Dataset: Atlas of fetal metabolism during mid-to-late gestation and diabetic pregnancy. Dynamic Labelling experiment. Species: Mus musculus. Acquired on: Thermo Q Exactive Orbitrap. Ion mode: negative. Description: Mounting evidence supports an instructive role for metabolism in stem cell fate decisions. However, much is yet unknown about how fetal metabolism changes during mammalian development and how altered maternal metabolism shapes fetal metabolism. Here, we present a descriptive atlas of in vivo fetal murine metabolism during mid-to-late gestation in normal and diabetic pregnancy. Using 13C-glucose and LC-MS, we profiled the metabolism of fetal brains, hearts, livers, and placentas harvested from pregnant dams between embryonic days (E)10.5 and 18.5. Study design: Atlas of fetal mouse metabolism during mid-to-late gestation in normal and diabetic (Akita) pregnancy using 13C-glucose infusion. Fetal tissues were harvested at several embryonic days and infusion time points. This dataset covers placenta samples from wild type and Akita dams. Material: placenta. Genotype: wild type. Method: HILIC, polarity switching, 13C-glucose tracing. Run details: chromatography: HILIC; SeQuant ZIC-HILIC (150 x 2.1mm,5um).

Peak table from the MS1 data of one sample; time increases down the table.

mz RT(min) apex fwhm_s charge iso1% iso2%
133.009 9.21 2.0e5 16 - - -
298.045 9.21 9.9e4 13 - - -
118.950 9.21 8.5e4 80 - - -
493.998 9.21 8.0e4 13 - - -
274.025 9.21 8.0e4 16 - - -
316.953 9.21 7.6e4 23 - - -
278.031 9.21 7.1e4 16 - - -
133.006 9.21 6.8e4 23 - - -
396.022 9.21 5.7e4 13 - - -
260.124 9.21 4.4e4 20 - - -
276.894 9.21 4.3e4 29 - - -
662.987 9.21 4.3e4 13 - - -
318.876 9.21 3.5e4 26 - - -
336.061 9.21 3.4e4 16 - - -
341.087 9.21 3.2e4 13 - - -
543.028 9.21 2.0e4 13 - - -
105.935 9.21 1.6e4 16 - - -
185.117 9.21 1.4e4 29 - - -
71.012 9.26 2.2e5 23 - - -
277.027 9.26 1.5e5 16 - - -
348.024 9.26 1.3e5 13 - - -
72.992 9.26 1.0e5 23 - - -
252.972 9.26 8.0e4 20 - - -
378.980 9.26 6.8e4 23 - - -
387.116 9.26 6.1e4 20 - - -
308.991 9.26 6.0e4 16 - - -
782.142 9.26 5.8e4 26 1 43 -
72.016 9.26 5.8e4 23 - - -
137.024 9.26 5.5e4 23 - - -
386.968 9.26 4.9e4 16 - - -
277.036 9.26 4.5e4 13 - - -
96.972 9.26 4.2e4 23 - - -
279.034 9.26 3.7e4 16 - - -
275.028 9.26 3.7e4 16 - - -
73.019 9.26 3.5e4 19 - - -
381.990 9.26 2.7e4 16 - - -
696.105 9.26 2.7e4 20 - - -
475.028 9.26 2.6e4 16 - - -
385.000 9.26 2.5e4 19 - - -
380.986 9.26 1.7e4 13 - - -
279.566 9.31 1.2e5 20 - - -
171.999 9.31 1.1e5 23 - - -
236.987 9.31 1.0e5 26 - - -
314.964 9.31 6.6e4 16 - - -
203.066 9.31 6.1e4 16 - - -
220.899 9.31 5.6e4 29 - - -
565.010 9.31 5.0e4 26 - - -
582.120 9.31 4.7e4 20 - - -
238.910 9.31 4.6e4 23 - - -
296.055 9.31 4.5e4 13 - - -
312.977 9.31 3.7e4 23 - - -
389.015 9.31 3.2e4 13 - - -
390.019 9.31 2.9e4 13 - - -
280.909 9.31 2.6e4 29 - - -
727.110 9.31 2.6e4 13 - - -
306.083 9.31 2.6e4 13 - - -
304.991 9.31 2.3e4 20 - - -
398.129 9.31 2.2e4 23 - - -
152.994 9.31 1.9e4 32 - - -
396.853 9.31 1.9e4 16 - - -
255.074 9.31 1.5e4 16 - - -
293.046 9.37 2.2e5 20 - - -
294.049 9.37 1.1e5 20 - - -
387.009 9.37 7.8e4 20 1 34 -
295.052 9.37 5.4e4 20 - - -
326.972 9.37 4.7e4 16 - - -
377.011 9.37 4.6e4 16 - - -
408.990 9.37 4.3e4 13 - - -
73.913 9.37 4.0e4 20 - - -
861.165 9.37 3.3e4 20 - - -
883.148 9.37 3.1e4 20 - - -
348.954 9.37 2.8e4 23 - - -
182.012 9.37 2.6e4 16 - - -
358.886 9.37 2.3e4 39 - - -
307.150 9.42 1.2e5 16 1 29 -
313.170 9.42 7.4e4 20 - - -
187.107 9.42 5.2e4 20 - - -
806.231 9.42 4.8e4 23 - - -
545.171 9.42 4.3e4 20 - - -
189.114 9.42 2.8e4 13 - - -
671.232 9.42 2.5e4 16 - - -
285.048 9.42 2.5e4 13 - - -
189.050 9.48 2.4e5 20 - - -
422.025 9.48 1.9e5 23 - - -
328.936 9.48 1.8e5 23 - - -
75.007 9.48 1.8e5 36 - - -
242.033 9.48 1.4e5 23 - - -
319.043 9.48 1.2e5 29 1 24 25
310.988 9.48 1.0e5 26 - - -
228.995 9.48 9.7e4 26 - - -
444.090 9.48 6.0e4 17 - - -
497.054 9.48 5.4e4 16 - - -
157.010 9.48 5.2e4 30 - - -
139.042 9.48 5.0e4 30 - - -
346.947 9.48 5.0e4 23 - - -
587.181 9.48 3.8e4 23 - - -
351.037 9.48 3.6e4 33 - - -
540.052 9.48 3.3e4 13 - - -
270.028 9.48 3.0e4 72 - - -
309.991 9.48 2.8e4 23 - - -
468.930 9.48 2.7e4 16 - - -
138.038 9.48 2.6e4 33 - - -
208.027 9.48 2.3e4 20 - - -
535.035 9.53 2.0e5 26 1 24 -
240.546 9.53 1.6e5 16 2 20 -
390.953 9.53 1.6e5 20 - - -
388.965 9.53 1.5e5 30 - - -
282.019 9.53 1.3e5 20 2 42 -
503.160 9.53 1.2e5 23 1 23 -
239.003 9.53 1.0e5 30 - - -
135.034 9.53 9.1e4 30 - - -
79.956 9.53 8.8e4 23 - - -
685.004 9.53 8.4e4 23 1 39 24
306.939 9.53 6.9e4 16 - - -
73.914 9.53 6.6e4 16 - - -
449.032 9.53 5.8e4 13 - - -
285.030 9.53 5.7e4 16 - - -
687.194 9.53 5.5e4 23 - - -
645.920 9.53 5.3e4 16 - - -
605.192 9.53 5.0e4 58 - - -
580.077 9.53 4.8e4 23 - - -
603.963 9.53 4.8e4 16 - - -
283.524 9.53 4.6e4 16 - - -
505.956 9.53 4.5e4 13 - - -
283.023 9.53 4.2e4 13 - - -
182.996 9.53 4.0e4 26 - - -
602.059 9.53 3.8e4 20 - - -
439.095 9.53 3.7e4 13 - - -
256.952 9.53 3.6e4 23 - - -
389.957 9.53 3.4e4 16 - - -
522.040 9.53 3.1e4 13 - - -
322.053 9.53 2.9e4 16 - - -
135.035 9.53 2.7e4 36 - - -
125.005 9.53 2.6e4 17 - - -
504.082 9.59 1.8e5 20 1 21 -
289.115 9.59 1.8e5 20 1 32 21
587.027 9.59 1.6e5 20 1 39 25
549.951 9.59 1.2e5 20 - - -
647.927 9.59 1.1e5 20 - - -
338.988 9.59 9.3e4 23 - - -
203.102 9.59 9.3e4 13 - - -
565.953 9.59 9.2e4 20 - - -
511.003 9.59 8.1e4 16 - - -
106.979 9.59 7.2e4 20 - - -
593.047 9.59 6.9e4 20 - - -
111.019 9.59 6.4e4 23 - - -
135.033 9.59 5.5e4 39 - - -
543.942 9.59 5.4e4 20 - - -
583.964 9.59 4.6e4 16 - - -
78.955 9.59 4.4e4 49 - - -
989.095 9.59 4.3e4 13 - - -
360.970 9.59 4.1e4 20 - - -
907.231 9.59 3.7e4 13 - - -
785.172 9.59 3.6e4 23 - - -
143.045 9.59 3.6e4 23 - - -
609.960 9.59 3.5e4 13 - - -
691.025 9.59 3.3e4 16 - - -
669.020 9.59 3.3e4 13 - - -
585.599 9.59 3.2e4 13 - - -
271.104 9.59 3.0e4 13 - - -
513.973 9.59 2.9e4 13 - - -
641.919 9.59 2.8e4 16 - - -
745.904 9.59 2.8e4 16 - - -
567.152 9.59 2.8e4 20 - - -
739.056 9.59 2.6e4 13 - - -
104.034 9.59 2.3e4 16 - - -
297.011 9.59 2.1e4 34 - - -
213.006 9.59 1.8e4 20 - - -
587.935 9.59 1.8e4 13 - - -
230.996 9.64 2.3e5 29 - - -
590.038 9.64 6.5e4 16 1 41 -
262.993 9.64 5.2e4 16 - - -
323.027 9.64 4.1e4 16 - - -
767.244 9.64 4.0e4 20 - - -
643.022 9.64 3.8e4 16 - - -
329.020 9.64 3.6e4 16 - - -
526.064 9.64 3.5e4 13 - - -
706.986 9.64 3.2e4 20 - - -
609.009 9.64 3.0e4 13 - - -
669.909 9.64 2.8e4 20 - - -
481.048 9.64 2.7e4 16 - - -
668.987 9.64 2.6e4 16 - - -
868.291 9.64 2.5e4 20 - - -
398.954 9.64 2.5e4 30 - - -
401.032 9.64 2.1e4 13 - - -
291.199 9.64 1.6e4 87 - - -
480.971 9.69 6.9e4 16 - - -
308.977 9.69 6.5e4 16 - - -
316.980 9.69 6.0e4 33 - - -
384.031 9.69 5.6e4 16 - - -
295.085 9.69 4.9e4 13 - - -
466.941 9.69 4.9e4 30 - - -
260.909 9.69 4.5e4 71 - - -
211.000 9.69 4.4e4 16 - - -
424.976 9.69 4.1e4 16 - - -
482.008 9.69 3.8e4 13 - - -
387.969 9.69 3.7e4 46 - - -
313.034 9.69 3.0e4 44 - - -
365.059 9.69 2.6e4 13 - - -
238.006 9.69 2.6e4 30 - - -
